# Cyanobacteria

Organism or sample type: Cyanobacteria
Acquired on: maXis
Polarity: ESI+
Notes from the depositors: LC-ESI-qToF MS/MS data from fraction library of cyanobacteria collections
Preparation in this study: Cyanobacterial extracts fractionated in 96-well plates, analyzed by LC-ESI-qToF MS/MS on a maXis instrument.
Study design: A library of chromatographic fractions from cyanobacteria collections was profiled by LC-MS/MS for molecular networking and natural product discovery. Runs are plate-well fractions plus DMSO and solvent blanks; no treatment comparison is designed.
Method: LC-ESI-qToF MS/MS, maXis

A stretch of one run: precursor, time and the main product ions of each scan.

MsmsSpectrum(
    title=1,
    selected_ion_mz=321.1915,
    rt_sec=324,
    mz=np.array([105.0696, 111.0382, 121.1024, 149.0435, 160.1296, 175.1424, 187.1052, 188.1217, 203.1470, 216.0889, 247.1776, 261.1172, 269.1508, 279.0869, 282.0097, 283.2641, 287.8098, 301.2137, 303.2225, 319.1203, 319.1833, 319.2181]),
    int=np.array([20, 25, 26, 20, 23, 29, 31, 21, 22, 22, 23, 22, 20, 23, 23, 22, 21, 56, 21, 25, 21, 100])
)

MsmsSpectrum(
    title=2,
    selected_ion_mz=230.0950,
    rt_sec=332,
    mz=np.array([88.0505, 103.0905, 109.1010, 117.0349, 119.0854, 138.1257, 138.9829, 145.9287, 146.1211, 146.9593, 161.1296, 162.1349, 163.9386, 176.1470, 177.1465, 178.1146, 178.1539, 179.1667, 197.0537, 200.0002, 218.0823, 228.1564]),
    int=np.array([21, 20, 23, 21, 24, 19, 23, 32, 20, 19, 19, 20, 37, 23, 22, 27, 100, 27, 22, 20, 28, 21])
)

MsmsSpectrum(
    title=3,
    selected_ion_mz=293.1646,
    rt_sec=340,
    mz=np.array([127.1491, 127.9851, 140.1438, 149.0217, 150.0231, 151.1151, 158.9614, 160.1305, 167.0304, 169.0190, 183.0984, 188.9218, 206.8674, 208.0940, 227.9241, 235.1367, 257.0429, 273.2169, 274.2209, 291.1456, 291.1938, 293.1679]),
    int=np.array([18, 15, 14, 40, 14, 16, 24, 100, 16, 16, 19, 15, 14, 18, 17, 17, 14, 14, 17, 29, 16, 20])
)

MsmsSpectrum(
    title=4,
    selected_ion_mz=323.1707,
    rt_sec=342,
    mz=np.array([117.0894, 127.1467, 144.0596, 161.0015, 176.0303, 183.1009, 195.9515, 208.0910, 219.8955, 234.8986, 246.1799, 258.0677, 283.2599, 285.2766, 291.1841, 295.1701, 303.2893, 305.2189, 307.8491, 321.1938, 321.2387]),
    int=np.array([39, 37, 39, 40, 50, 44, 43, 58, 38, 47, 41, 43, 38, 60, 46, 43, 36, 51, 35, 36, 100])
)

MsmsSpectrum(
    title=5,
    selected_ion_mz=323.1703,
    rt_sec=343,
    mz=np.array([137.0580, 141.9682, 149.1331, 183.1766, 218.9526, 236.1478, 245.0856, 245.1853, 264.9536, 267.2874, 280.1645, 280.9143, 281.0544, 284.2993, 285.2745, 288.2077, 294.1493, 301.0692, 305.2098, 321.2085, 321.2403, 323.1693]),
    int=np.array([63, 45, 46, 54, 51, 53, 59, 51, 49, 52, 62, 53, 55, 51, 87, 48, 55, 59, 52, 62, 100, 48])
)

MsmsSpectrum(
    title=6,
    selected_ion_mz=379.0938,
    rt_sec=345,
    mz=np.array([123.0765, 182.0768, 189.0521, 189.0773, 190.0586, 192.1187, 213.0874, 214.0907, 231.0238, 231.1002, 271.0381, 310.1229, 317.1881, 322.8940, 323.0799, 331.0538, 331.6768, 335.1136, 335.1865, 349.7635, 377.1230, 377.2273]),
    int=np.array([6, 7, 67, 6, 12, 5, 100, 23, 6, 12, 6, 5, 5, 5, 5, 6, 5, 6, 6, 5, 6, 27])
)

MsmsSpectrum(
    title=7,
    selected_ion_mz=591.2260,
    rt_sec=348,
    mz=np.array([271.1659, 289.1752, 355.2235, 355.2571, 356.2232, 373.2304, 399.2107, 439.3115, 440.3184, 445.2133, 457.3197, 458.3238, 483.3059, 484.3104, 501.3146, 502.3236, 506.2770, 547.3243, 573.3013, 574.3111, 574.3724, 575.3768]),
    int=np.array([20, 35, 33, 26, 40, 32, 28, 50, 54, 22, 33, 31, 68, 21, 96, 31, 22, 29, 100, 39, 30, 20])
)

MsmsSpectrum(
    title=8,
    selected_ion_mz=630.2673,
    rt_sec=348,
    mz=np.array([151.0737, 212.0394, 233.0153, 266.9982, 275.1683, 335.1431, 365.1907, 409.3163, 424.9038, 425.3002, 443.3101, 444.3174, 451.0470, 460.3104, 484.2768, 485.2759, 487.3025, 503.2793, 511.1904, 546.2684, 549.2418, 568.3618]),
    int=np.array([74, 56, 66, 67, 65, 57, 56, 62, 80, 72, 59, 77, 57, 56, 64, 60, 79, 64, 57, 100, 64, 81])
)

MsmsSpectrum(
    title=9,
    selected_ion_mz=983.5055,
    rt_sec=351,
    mz=np.array([143.0509, 283.9363, 321.1150, 322.1605, 373.0411, 441.1360, 501.3286, 503.0943, 565.2180, 668.2733, 693.0230, 706.1588, 733.3173, 745.0942, 751.3422, 772.8074, 800.1147, 853.4697, 884.5320, 887.2621, 918.7291, 939.6230]),
    int=np.array([60, 75, 65, 100, 78, 58, 57, 68, 68, 69, 68, 58, 68, 60, 66, 66, 60, 58, 58, 75, 77, 72])
)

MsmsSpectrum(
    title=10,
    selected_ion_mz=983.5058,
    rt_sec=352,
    mz=np.array([189.0885, 247.1987, 371.1686, 381.9951, 439.1455, 487.3194, 517.1790, 573.2415, 594.2050, 644.1208, 777.3065, 799.6318, 821.2581, 835.0978, 854.6281, 904.8395, 913.0699, 919.0921, 935.0190, 935.9075, 941.0338, 983.5184]),
    int=np.array([100, 75, 80, 63, 68, 81, 80, 76, 63, 63, 64, 90, 68, 80, 68, 75, 81, 78, 69, 73, 78, 78])
)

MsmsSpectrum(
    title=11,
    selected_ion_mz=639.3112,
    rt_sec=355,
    mz=np.array([134.0909, 143.0775, 161.0901, 200.1041, 216.1032, 231.1660, 265.0897, 266.0884, 301.1521, 327.0547, 333.2368, 359.2149, 374.2498, 403.1361, 452.1755, 453.7424, 465.3224, 474.1281, 523.2967, 555.3810, 573.1042, 596.2885]),
    int=np.array([71, 70, 77, 79, 68, 85, 73, 65, 67, 85, 64, 100, 65, 88, 73, 64, 64, 88, 77, 79, 65, 70])
)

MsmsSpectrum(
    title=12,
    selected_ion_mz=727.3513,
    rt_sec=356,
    mz=np.array([132.0438, 159.1113, 171.0323, 223.1682, 243.0869, 273.1354, 281.0177, 300.9863, 324.0463, 429.1875, 430.1828, 449.2482, 596.9980, 670.2518, 674.8184, 681.0975, 686.8319, 709.4640, 711.0919, 723.3049, 725.5060, 725.6935]),
    int=np.array([67, 60, 69, 60, 55, 47, 56, 47, 55, 100, 55, 49, 56, 49, 50, 60, 51, 49, 54, 51, 49, 49])
)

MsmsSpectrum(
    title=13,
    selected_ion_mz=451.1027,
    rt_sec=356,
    mz=np.array([133.0838, 141.1703, 167.0470, 169.0965, 189.0667, 221.0271, 221.0907, 222.0963, 233.1880, 265.0781, 266.0861, 320.2071, 331.0210, 332.2674, 360.1995, 368.1526, 379.1461, 380.1477, 381.1557, 420.2527, 431.2075, 448.2573]),
    int=np.array([9, 10, 12, 10, 9, 10, 23, 8, 9, 56, 10, 9, 12, 12, 10, 10, 100, 16, 8, 11, 8, 12])
)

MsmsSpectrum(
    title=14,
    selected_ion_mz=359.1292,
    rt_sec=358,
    mz=np.array([131.0467, 132.0546, 132.0714, 144.0601, 145.0632, 146.0697, 147.0789, 148.0637, 149.0582, 158.0742, 159.0780, 162.0741, 163.0778, 172.0842, 187.1129, 205.1213, 206.1229, 207.1311, 215.0984, 245.1138, 246.1190, 278.8575]),
    int=np.array([10, 12, 7, 12, 11, 10, 10, 8, 9, 13, 9, 7, 7, 11, 18, 100, 15, 8, 7, 36, 8, 8])
)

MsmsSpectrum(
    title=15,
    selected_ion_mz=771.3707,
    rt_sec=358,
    mz=np.array([95.0883, 155.0690, 158.9659, 197.0816, 226.9574, 264.1675, 295.0786, 300.1346, 309.1674, 339.1876, 369.1789, 391.1265, 429.2262, 430.2112, 461.3271, 490.8453, 627.0377, 669.8663, 708.3629, 722.3268, 728.7904, 750.0151]),
    int=np.array([67, 100, 82, 72, 66, 87, 62, 69, 66, 82, 62, 64, 80, 74, 72, 69, 66, 74, 72, 66, 64, 85])
)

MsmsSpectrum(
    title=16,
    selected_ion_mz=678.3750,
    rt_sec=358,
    mz=np.array([128.9550, 133.0832, 155.0616, 247.2025, 267.1032, 284.1320, 317.2062, 317.2487, 345.2498, 364.2826, 381.1663, 400.8985, 404.9924, 433.2913, 440.3275, 446.2384, 454.7819, 501.3105, 535.2036, 537.2448, 661.4425, 678.3846]),
    int=np.array([57, 57, 54, 94, 58, 56, 59, 65, 67, 80, 100, 56, 62, 57, 59, 64, 67, 86, 63, 59, 83, 74])
)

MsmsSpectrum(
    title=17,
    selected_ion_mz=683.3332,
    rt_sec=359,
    mz=np.array([141.0476, 143.0847, 161.0952, 163.1041, 186.0858, 199.0585, 203.0988, 228.1388, 229.2100, 267.0989, 301.1695, 315.1858, 318.9235, 342.7328, 433.3325, 551.7719, 593.9637, 667.3860, 671.1127, 679.4662, 680.3399, 681.4196]),
    int=np.array([81, 65, 66, 63, 62, 62, 94, 68, 72, 81, 66, 69, 65, 71, 66, 82, 78, 63, 65, 100, 98, 72])
)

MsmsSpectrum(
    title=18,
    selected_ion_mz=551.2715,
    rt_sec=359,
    mz=np.array([107.0881, 145.1006, 169.0864, 174.0459, 185.0558, 186.0858, 199.0992, 200.1070, 214.1247, 215.0877, 243.1219, 246.1055, 273.1355, 274.1361, 350.1954, 390.8784, 439.7470, 457.1481, 472.3883, 519.3315, 531.7015, 549.3365]),
    int=np.array([42, 56, 37, 46, 37, 59, 42, 49, 41, 48, 42, 59, 38, 49, 44, 42, 41, 44, 48, 41, 40, 100])
)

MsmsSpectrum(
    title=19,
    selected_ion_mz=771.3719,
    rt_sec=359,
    mz=np.array([140.9578, 149.0579, 161.0952, 221.1635, 272.1105, 274.9603, 381.0203, 401.9427, 431.1915, 441.2146, 498.8919, 509.2827, 518.8329, 536.5529, 569.0961, 661.4265, 675.0186, 691.8892, 731.9357, 767.5383, 768.5333, 769.3568]),
    int=np.array([56, 52, 51, 51, 61, 50, 71, 51, 51, 50, 62, 51, 49, 73, 52, 77, 55, 50, 54, 100, 71, 59])
)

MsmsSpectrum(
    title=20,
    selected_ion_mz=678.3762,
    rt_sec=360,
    mz=np.array([149.1332, 161.0977, 171.0611, 171.0819, 184.0044, 247.2025, 259.1177, 271.1333, 297.2151, 313.2248, 373.2653, 396.9520, 397.2653, 425.1334, 452.8445, 508.8203, 525.3478, 539.2479, 545.2573, 595.2689, 662.5168, 676.3661]),
    int=np.array([72, 69, 80, 66, 67, 64, 69, 80, 70, 89, 64, 75, 66, 72, 72, 95, 77, 83, 83, 69, 69, 100])
)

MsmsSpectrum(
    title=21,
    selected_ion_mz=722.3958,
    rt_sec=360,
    mz=np.array([89.0878, 93.0753, 121.0585, 128.9527, 135.0075, 158.9633, 163.1092, 172.0514, 265.0801, 337.0946, 371.1693, 381.1602, 383.1361, 429.1922, 633.0554, 638.9565, 672.8457, 687.4738, 695.3583, 705.4718, 719.3989, 720.3525]),
    int=np.array([71, 77, 64, 77, 64, 65, 61, 59, 65, 64, 62, 61, 64, 72, 67, 78, 77, 64, 62, 93, 100, 84])
)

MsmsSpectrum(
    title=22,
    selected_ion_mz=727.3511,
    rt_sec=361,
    mz=np.array([155.0662, 164.1168, 200.0926, 253.1720, 262.0948, 272.1495, 291.2827, 311.9192, 316.2353, 349.8785, 371.1611, 421.3095, 463.2512, 509.8209, 591.9520, 601.3125, 626.4485, 634.3417, 642.3386, 676.4986, 725.3951, 725.5183]),
    int=np.array([80, 77, 72, 62, 65, 60, 71, 60, 65, 65, 69, 62, 74, 65, 66, 100, 69, 60, 60, 74, 83, 63])
)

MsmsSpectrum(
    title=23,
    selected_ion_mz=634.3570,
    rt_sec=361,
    mz=np.array([127.1266, 134.9426, 147.0796, 158.9681, 161.1404, 164.1117, 177.1316, 195.0696, 226.9529, 247.2070, 257.0651, 283.8095, 291.2281, 381.1674, 390.1897, 467.2827, 481.1374, 569.3160, 569.4465, 617.4272, 618.4198, 634.3585]),
    int=np.array([33, 33, 40, 32, 46, 34, 37, 38, 33, 63, 37, 33, 48, 35, 32, 37, 34, 39, 33, 100, 50, 42])
)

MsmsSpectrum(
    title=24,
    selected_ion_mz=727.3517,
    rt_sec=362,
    mz=np.array([133.0816, 177.1173, 199.0949, 214.1159, 247.1427, 247.2002, 291.2355, 317.1598, 319.0619, 384.2896, 439.3213, 441.2585, 463.2602, 576.3860, 586.2348, 600.9131, 613.7158, 641.3516, 657.1856, 706.4860, 723.5044, 724.3756]),
    int=np.array([66, 53, 53, 49, 54, 49, 47, 55, 49, 51, 69, 60, 51, 60, 51, 54, 49, 95, 52, 48, 100, 75])
)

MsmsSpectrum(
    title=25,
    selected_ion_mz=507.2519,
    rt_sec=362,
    mz=np.array([155.0614, 171.0650, 188.0614, 199.0933, 215.0894, 244.1290, 259.9799, 291.1913, 294.9416, 306.8589, 311.0100, 322.9870, 364.1037, 380.1786, 400.2091, 410.2827, 424.9198, 433.7383, 436.0869, 443.3592, 487.2367, 505.3153]),
    int=np.array([16, 15, 18, 15, 15, 17, 18, 17, 16, 14, 18, 16, 17, 16, 20, 18, 14, 14, 15, 14, 15, 100])
)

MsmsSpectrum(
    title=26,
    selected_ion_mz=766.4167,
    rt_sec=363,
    mz=np.array([121.0650, 131.0716, 133.0816, 147.0797, 157.0624, 168.0633, 211.1304, 226.9561, 247.2070, 248.2074, 253.9866, 261.9760, 288.9216, 291.2245, 301.1762, 419.2093, 501.2498, 513.0748, 619.9621, 700.8832, 717.7610, 749.5153]),
    int=np.array([70, 64, 54, 51, 51, 53, 58, 57, 55, 100, 51, 53, 57, 73, 65, 51, 49, 52, 55, 55, 52, 52])
)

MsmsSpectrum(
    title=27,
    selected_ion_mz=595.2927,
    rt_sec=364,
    mz=np.array([126.1035, 128.1089, 160.0538, 163.1090, 171.0619, 183.0957, 187.8677, 199.0928, 214.1158, 243.1147, 244.1240, 246.0990, 259.1166, 287.1474, 331.1715, 383.1396, 394.2210, 473.3917, 517.1795, 537.2963, 562.0356, 592.4194]),
    int=np.array([60, 46, 43, 62, 100, 56, 45, 73, 47, 70, 44, 45, 82, 51, 57, 55, 44, 59, 44, 66, 44, 68])
)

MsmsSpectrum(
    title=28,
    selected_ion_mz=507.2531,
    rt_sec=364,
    mz=np.array([127.0392, 155.0665, 156.0838, 170.0942, 171.0664, 179.1409, 215.0951, 216.0914, 243.1226, 259.1142, 283.2267, 332.6848, 359.2186, 368.2041, 378.2326, 399.6718, 436.2404, 443.3112, 444.3119, 461.3208, 503.2964, 505.3105]),
    int=np.array([17, 16, 14, 22, 25, 13, 17, 13, 23, 18, 13, 17, 23, 14, 15, 15, 15, 14, 26, 26, 13, 100])
)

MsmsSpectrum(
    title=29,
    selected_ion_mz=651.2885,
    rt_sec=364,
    mz=np.array([60.9934, 119.0831, 121.1022, 145.1028, 173.1308, 186.1399, 187.0707, 188.0735, 199.1482, 236.0193, 315.2420, 433.1292, 465.2192, 466.2412, 565.2951, 579.2699, 615.3565, 616.3644, 633.3719, 634.3746, 636.4157, 648.3658]),
    int=np.array([8, 8, 10, 7, 9, 8, 20, 13, 12, 7, 8, 8, 9, 9, 8, 7, 15, 10, 100, 51, 8, 14])
)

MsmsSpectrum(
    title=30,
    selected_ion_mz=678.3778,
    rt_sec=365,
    mz=np.array([121.1087, 147.0773, 158.0263, 159.1137, 165.0892, 199.1482, 211.1361, 222.1320, 227.1269, 247.2065, 248.2052, 265.1608, 291.2299, 342.2170, 377.2156, 399.2423, 444.8140, 538.2360, 597.3186, 661.4513, 662.4530, 663.4679]),
    int=np.array([30, 38, 36, 27, 88, 28, 27, 27, 29, 100, 33, 28, 63, 27, 29, 30, 27, 26, 54, 84, 54, 34])
)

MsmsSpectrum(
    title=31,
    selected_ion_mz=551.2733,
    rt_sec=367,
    mz=np.array([127.0357, 130.0214, 171.0975, 186.0885, 199.0915, 243.1142, 272.1598, 287.1437, 303.1399, 354.8503, 425.2090, 438.4546, 447.3120, 447.8747, 457.0419, 471.9647, 479.2605, 493.2823, 526.9819, 531.3826, 536.9955, 548.3887]),
    int=np.array([97, 50, 60, 75, 100, 72, 51, 82, 53, 62, 67, 52, 53, 51, 50, 57, 91, 86, 50, 78, 62, 51])
)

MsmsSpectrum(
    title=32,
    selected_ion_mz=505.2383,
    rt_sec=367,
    mz=np.array([142.0608, 173.0708, 173.0996, 215.0925, 265.2033, 276.1725, 293.1660, 331.2227, 332.2366, 359.2176, 360.2162, 365.1945, 377.2278, 381.1832, 435.2300, 443.3104, 461.3156, 465.1511, 467.8026, 485.3408, 502.3642, 503.3713]),
    int=np.array([49, 26, 26, 26, 26, 29, 35, 37, 25, 76, 26, 26, 49, 30, 52, 100, 47, 29, 29, 28, 34, 26])
)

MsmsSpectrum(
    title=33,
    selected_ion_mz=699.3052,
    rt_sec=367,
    mz=np.array([187.1486, 220.9328, 226.9383, 227.9496, 272.9021, 277.1422, 288.9279, 301.1902, 305.0945, 371.1694, 388.8709, 425.2935, 429.1016, 430.9090, 430.9625, 456.2425, 528.1518, 533.0559, 554.1769, 652.5526, 697.3011, 697.4207]),
    int=np.array([72, 69, 72, 67, 70, 74, 64, 84, 100, 80, 62, 61, 69, 64, 75, 74, 98, 61, 62, 80, 64, 62])
)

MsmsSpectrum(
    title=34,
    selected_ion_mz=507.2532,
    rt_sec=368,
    mz=np.array([107.0861, 127.0383, 171.0638, 186.0832, 232.0899, 244.1248, 255.2664, 259.1104, 275.1573, 371.1550, 377.2290, 381.1812, 382.1906, 383.1676, 421.2176, 443.3113, 444.3118, 461.3226, 464.2035, 465.2930, 504.2620, 505.3115]),
    int=np.array([7, 7, 9, 6, 7, 7, 7, 7, 14, 7, 8, 7, 7, 6, 9, 10, 12, 7, 7, 8, 7, 100])
)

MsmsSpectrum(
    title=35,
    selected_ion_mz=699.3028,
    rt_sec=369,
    mz=np.array([135.0030, 218.1940, 269.9521, 277.0886, 314.2753, 331.1702, 332.1014, 338.1405, 362.9372, 374.9512, 391.1935, 430.9049, 435.3481, 483.8614, 494.0245, 505.3080, 515.3720, 613.8940, 655.3835, 697.4054, 697.6536, 699.3101]),
    int=np.array([75, 84, 60, 66, 65, 54, 57, 54, 72, 72, 72, 65, 76, 57, 54, 54, 54, 66, 56, 100, 62, 65])
)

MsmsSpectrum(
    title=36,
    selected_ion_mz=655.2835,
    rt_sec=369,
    mz=np.array([131.0832, 144.0624, 168.1435, 188.0726, 198.1334, 249.1899, 281.9528, 338.1558, 344.2277, 376.2507, 386.3132, 435.2195, 435.2610, 451.9477, 457.3272, 470.8418, 481.3412, 513.2963, 546.3268, 565.3416, 575.4080, 612.3495]),
    int=np.array([86, 59, 81, 59, 67, 86, 66, 68, 67, 71, 60, 59, 67, 60, 86, 59, 60, 67, 67, 64, 82, 100])
)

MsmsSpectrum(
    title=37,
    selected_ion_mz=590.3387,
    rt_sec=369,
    mz=np.array([121.0627, 133.0843, 147.0780, 163.1091, 165.0897, 177.1122, 191.1004, 221.1374, 247.2026, 248.2052, 255.1575, 291.2319, 292.2315, 335.2497, 355.2250, 439.3106, 447.2559, 509.2665, 573.3984, 574.4012, 575.3995, 590.3303]),
    int=np.array([7, 23, 10, 6, 7, 10, 8, 7, 22, 10, 6, 20, 6, 7, 7, 6, 10, 7, 100, 25, 9, 12])
)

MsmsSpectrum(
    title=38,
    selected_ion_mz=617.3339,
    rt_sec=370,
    mz=np.array([121.0641, 133.0849, 147.0849, 149.0935, 164.1171, 165.0883, 175.0973, 177.1102, 211.1296, 221.1374, 222.1441, 247.2032, 255.1529, 265.1628, 291.2298, 292.2318, 335.2552, 423.3213, 491.2814, 492.2914, 529.3645, 551.3604]),
    int=np.array([28, 78, 28, 31, 28, 34, 23, 100, 22, 35, 46, 76, 26, 24, 90, 34, 46, 34, 71, 61, 28, 34])
)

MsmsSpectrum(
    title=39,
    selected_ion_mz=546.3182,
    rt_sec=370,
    mz=np.array([55.0157, 119.0875, 121.0624, 133.0838, 147.0750, 165.0893, 177.1129, 186.0939, 209.1145, 218.0704, 247.2033, 270.9859, 287.1438, 291.2281, 335.2559, 336.2542, 403.2318, 404.2350, 506.7847, 529.3718, 530.3773, 531.3779]),
    int=np.array([9, 8, 14, 10, 12, 16, 8, 9, 11, 13, 19, 8, 13, 25, 11, 9, 36, 10, 8, 100, 42, 14])
)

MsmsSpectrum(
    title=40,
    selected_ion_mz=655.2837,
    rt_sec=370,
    mz=np.array([95.0843, 158.9633, 167.1618, 229.0232, 234.1099, 298.2313, 310.0880, 333.9566, 338.1499, 340.1446, 374.2385, 429.2293, 461.3182, 530.2664, 547.4106, 562.2343, 564.8464, 565.8398, 566.3632, 567.3270, 611.3448, 622.3824]),
    int=np.array([62, 62, 85, 89, 69, 79, 67, 60, 100, 79, 82, 75, 61, 67, 71, 61, 72, 68, 75, 61, 74, 72])
)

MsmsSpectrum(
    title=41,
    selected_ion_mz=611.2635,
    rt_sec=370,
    mz=np.array([161.0927, 173.1336, 211.0612, 215.1187, 215.1683, 237.1925, 247.2367, 294.2280, 301.1488, 335.1298, 336.1199, 366.9265, 385.0742, 412.8744, 471.8523, 477.2703, 478.3403, 503.3103, 546.3776, 572.3675, 593.4080, 609.3173]),
    int=np.array([36, 57, 40, 51, 39, 37, 36, 36, 47, 100, 46, 46, 46, 50, 43, 46, 49, 39, 38, 39, 51, 65])
)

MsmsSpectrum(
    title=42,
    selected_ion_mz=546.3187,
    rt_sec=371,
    mz=np.array([121.0627, 122.0659, 133.0843, 147.0750, 149.0926, 165.0895, 177.1091, 209.1104, 221.1354, 247.2032, 265.1623, 291.2285, 335.2540, 336.2659, 359.2021, 360.2038, 403.2310, 404.2331, 465.2413, 529.3705, 530.3759, 531.3734]),
    int=np.array([16, 5, 15, 5, 6, 6, 12, 6, 14, 23, 5, 14, 6, 6, 6, 6, 24, 6, 7, 100, 35, 8])
)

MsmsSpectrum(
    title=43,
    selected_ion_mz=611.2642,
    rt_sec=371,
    mz=np.array([134.0958, 152.1099, 216.1559, 233.0698, 246.0055, 259.0952, 301.1424, 328.6942, 329.1957, 331.2169, 335.0810, 335.1356, 451.2256, 479.2805, 523.2863, 544.3237, 567.3083, 569.2906, 591.3334, 593.3456, 609.1747, 609.3737]),
    int=np.array([59, 59, 90, 59, 61, 100, 71, 64, 80, 62, 72, 75, 72, 64, 93, 62, 62, 67, 65, 62, 62, 93])
)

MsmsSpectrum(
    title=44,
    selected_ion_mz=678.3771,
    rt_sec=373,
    mz=np.array([133.0863, 147.0782, 164.1324, 165.0938, 175.1475, 198.0353, 221.1340, 289.1714, 291.2312, 355.2207, 355.2578, 373.2327, 439.3193, 440.3243, 457.3256, 483.3129, 501.3159, 502.2753, 658.3497, 659.3587, 676.3640, 678.3679]),
    int=np.array([9, 12, 7, 8, 7, 7, 7, 8, 8, 12, 9, 9, 23, 8, 17, 10, 7, 8, 14, 8, 100, 18])
)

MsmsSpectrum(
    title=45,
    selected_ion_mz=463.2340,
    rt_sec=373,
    mz=np.array([111.0381, 127.1537, 139.0931, 156.0741, 170.0139, 187.0601, 199.0978, 200.0929, 227.1752, 232.1322, 243.1149, 244.1305, 282.1464, 308.1710, 337.1604, 338.1658, 345.9377, 365.1450, 377.2198, 386.0901, 460.2804, 461.2884]),
    int=np.array([75, 67, 61, 50, 62, 50, 55, 54, 61, 67, 59, 62, 100, 58, 54, 50, 54, 63, 53, 47, 59, 75])
)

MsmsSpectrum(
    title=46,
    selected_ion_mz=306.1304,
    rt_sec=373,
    mz=np.array([112.0236, 138.0555, 140.0592, 143.9954, 145.0119, 152.0559, 161.0649, 174.0826, 189.0364, 191.1768, 196.0828, 206.0900, 207.0508, 232.0019, 246.1336, 251.0765, 260.1629, 270.9957, 277.0958, 284.1587, 303.1098, 303.1444]),
    int=np.array([48, 77, 67, 43, 42, 51, 50, 54, 40, 48, 100, 62, 55, 41, 60, 59, 53, 40, 60, 61, 52, 43])
)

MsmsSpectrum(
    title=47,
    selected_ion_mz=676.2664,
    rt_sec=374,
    mz=np.array([121.0703, 131.0704, 165.1282, 198.0366, 247.2038, 271.1828, 289.1793, 291.2256, 355.2186, 355.2578, 399.2078, 439.3148, 440.3202, 457.3354, 458.3335, 484.3144, 501.3211, 575.2507, 632.3648, 658.3565, 661.4561, 662.4487]),
    int=np.array([35, 32, 32, 100, 46, 35, 40, 47, 86, 41, 70, 30, 30, 59, 37, 41, 81, 30, 31, 81, 87, 47])
)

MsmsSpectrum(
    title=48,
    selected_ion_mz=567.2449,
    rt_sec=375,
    mz=np.array([165.1333, 210.1057, 233.0641, 235.1067, 249.2119, 261.0465, 291.2326, 294.9421, 295.9202, 301.1352, 306.1721, 306.6816, 315.2391, 350.3672, 356.8700, 357.8442, 366.0661, 478.7804, 499.9819, 523.3073, 530.3129, 564.3553]),
    int=np.array([64, 55, 57, 70, 62, 61, 86, 61, 58, 100, 75, 55, 64, 68, 52, 68, 71, 64, 90, 55, 68, 94])
)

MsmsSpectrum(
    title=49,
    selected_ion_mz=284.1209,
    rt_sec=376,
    mz=np.array([112.9648, 124.0342, 137.9666, 144.0957, 145.0263, 152.0568, 153.0513, 157.0824, 160.0514, 163.0279, 164.1451, 178.0242, 189.0413, 190.0450, 204.1096, 207.0623, 216.0331, 232.9272, 233.0701, 241.0779, 265.1774, 282.1364]),
    int=np.array([52, 57, 50, 52, 45, 100, 58, 49, 55, 47, 47, 49, 47, 53, 51, 52, 68, 48, 85, 45, 69, 46])
)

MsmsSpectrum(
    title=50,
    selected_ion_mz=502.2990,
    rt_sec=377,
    mz=np.array([121.0637, 121.1021, 133.0849, 147.0769, 156.0763, 165.0880, 167.1075, 177.1117, 210.1166, 247.2027, 291.2322, 292.2364, 308.8896, 335.2566, 359.2050, 360.2075, 377.2231, 381.1840, 421.2181, 485.3465, 486.3474, 487.3885]),
    int=np.array([7, 4, 15, 6, 4, 4, 4, 5, 4, 8, 16, 5, 5, 4, 57, 19, 4, 5, 4, 100, 30, 5])
)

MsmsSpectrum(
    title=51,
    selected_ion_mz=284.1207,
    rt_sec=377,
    mz=np.array([111.0400, 126.0922, 127.0391, 133.0838, 135.1137, 148.0440, 149.0407, 153.0510, 154.0817, 156.1061, 157.1595, 233.0646, 243.0773, 245.9147, 249.2270, 251.0774, 258.0742, 267.2254, 277.0933, 278.1013, 281.2910, 282.2898]),
    int=np.array([61, 61, 83, 71, 74, 70, 81, 83, 76, 70, 79, 97, 60, 100, 64, 69, 60, 59, 71, 66, 71, 60])
)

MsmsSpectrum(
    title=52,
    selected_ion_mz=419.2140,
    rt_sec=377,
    mz=np.array([137.0564, 148.9314, 171.0608, 227.2108, 281.8319, 302.0848, 321.1655, 329.9069, 333.1675, 346.6777, 348.1055, 354.1154, 392.1534, 417.3777]),
    int=np.array([60, 66, 100, 66, 69, 84, 57, 53, 57, 69, 66, 50, 94, 56])
)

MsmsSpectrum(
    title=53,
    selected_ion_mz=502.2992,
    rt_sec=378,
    mz=np.array([121.0626, 133.0843, 163.1098, 165.0891, 171.0630, 177.1112, 209.1166, 221.1432, 235.1318, 247.2049, 248.2020, 253.1426, 271.1484, 291.2303, 292.2362, 335.2556, 359.2048, 360.2074, 361.2118, 485.3464, 486.3501, 487.3479]),
    int=np.array([10, 10, 6, 5, 4, 14, 8, 4, 3, 12, 3, 4, 6, 18, 5, 6, 52, 21, 4, 100, 46, 9])
)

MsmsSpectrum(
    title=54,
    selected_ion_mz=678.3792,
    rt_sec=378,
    mz=np.array([133.0839, 147.0773, 150.0969, 183.0688, 192.1434, 197.1261, 198.0341, 226.9542, 247.2072, 255.1548, 291.2298, 291.9285, 355.2221, 358.2200, 399.2184, 523.3063, 658.3558, 659.3550, 661.4432, 662.4591, 675.3858, 676.3622]),
    int=np.array([26, 14, 14, 14, 15, 22, 26, 16, 14, 15, 31, 15, 23, 14, 20, 15, 23, 23, 45, 17, 19, 100])
)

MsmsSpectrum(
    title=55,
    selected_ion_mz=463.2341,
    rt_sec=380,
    mz=np.array([95.0436, 111.0393, 127.0336, 142.0612, 156.0757, 171.0620, 187.1513, 188.0644, 199.0943, 215.0846, 216.0896, 226.1118, 243.1223, 264.0348, 269.1450, 271.1071, 337.1619, 340.6695, 377.1911, 378.1959, 391.2049, 443.3182]),
    int=np.array([16, 17, 31, 24, 48, 46, 17, 19, 25, 26, 26, 20, 33, 20, 16, 21, 63, 16, 100, 26, 30, 16])
)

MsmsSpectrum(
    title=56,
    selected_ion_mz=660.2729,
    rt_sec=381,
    mz=np.array([182.0403, 271.1661, 272.1633, 345.2389, 355.2202, 356.2212, 374.2343, 417.2269, 439.3176, 440.3134, 457.3286, 458.3323, 483.3031, 501.3138, 502.3257, 532.2824, 577.2823, 577.3235, 598.3532, 646.3648, 656.3742, 658.3578]),
    int=np.array([42, 30, 32, 24, 42, 27, 31, 22, 76, 43, 76, 33, 32, 57, 25, 34, 32, 25, 23, 31, 22, 100])
)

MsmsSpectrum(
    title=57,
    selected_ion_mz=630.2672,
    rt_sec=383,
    mz=np.array([107.0531, 133.0862, 147.0827, 257.1464, 295.8513, 332.2425, 341.2101, 359.2167, 367.2162, 400.2243, 418.2180, 425.3018, 426.3035, 427.3145, 443.3069, 484.2639, 485.2654, 503.2842, 568.3593, 569.3666, 586.3800, 617.4269]),
    int=np.array([31, 33, 29, 41, 31, 29, 75, 46, 30, 46, 31, 99, 54, 33, 100, 76, 42, 33, 79, 64, 38, 65])
)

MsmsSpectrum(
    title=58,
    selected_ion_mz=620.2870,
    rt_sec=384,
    mz=np.array([143.0854, 145.0972, 173.1309, 175.1479, 177.1085, 247.2004, 249.1815, 297.2137, 315.2293, 408.2361, 409.2383, 434.2130, 474.2817, 492.2935, 500.2617, 518.2791, 558.3748, 584.3579, 585.3643, 602.3612, 603.3654, 618.3679]),
    int=np.array([13, 15, 25, 28, 16, 14, 23, 23, 24, 100, 24, 30, 24, 14, 23, 22, 37, 17, 15, 43, 21, 23])
)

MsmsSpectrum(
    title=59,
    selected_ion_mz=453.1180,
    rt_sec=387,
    mz=np.array([115.0617, 125.1313, 157.0599, 189.0486, 205.1200, 223.1060, 234.1616, 235.1034, 249.1865, 251.0147, 253.0015, 267.0958, 268.0930, 269.0211, 271.0117, 272.0153, 290.9970, 324.9855, 379.1700, 381.1607, 381.2238, 424.2108]),
    int=np.array([17, 14, 15, 22, 29, 20, 15, 17, 14, 13, 31, 100, 26, 14, 13, 13, 19, 17, 16, 89, 13, 14])
)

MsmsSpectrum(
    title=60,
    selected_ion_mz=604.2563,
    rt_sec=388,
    mz=np.array([178.0959, 205.1210, 213.1621, 243.1730, 271.1679, 289.1721, 290.1828, 327.2282, 355.2228, 356.2255, 369.3125, 373.2333, 374.1847, 417.2214, 439.3178, 440.3165, 457.3302, 458.3329, 501.3160, 502.3236, 503.3222, 590.3684]),
    int=np.array([13, 15, 14, 17, 28, 27, 26, 27, 74, 30, 13, 56, 13, 20, 100, 30, 84, 33, 79, 34, 19, 27])
)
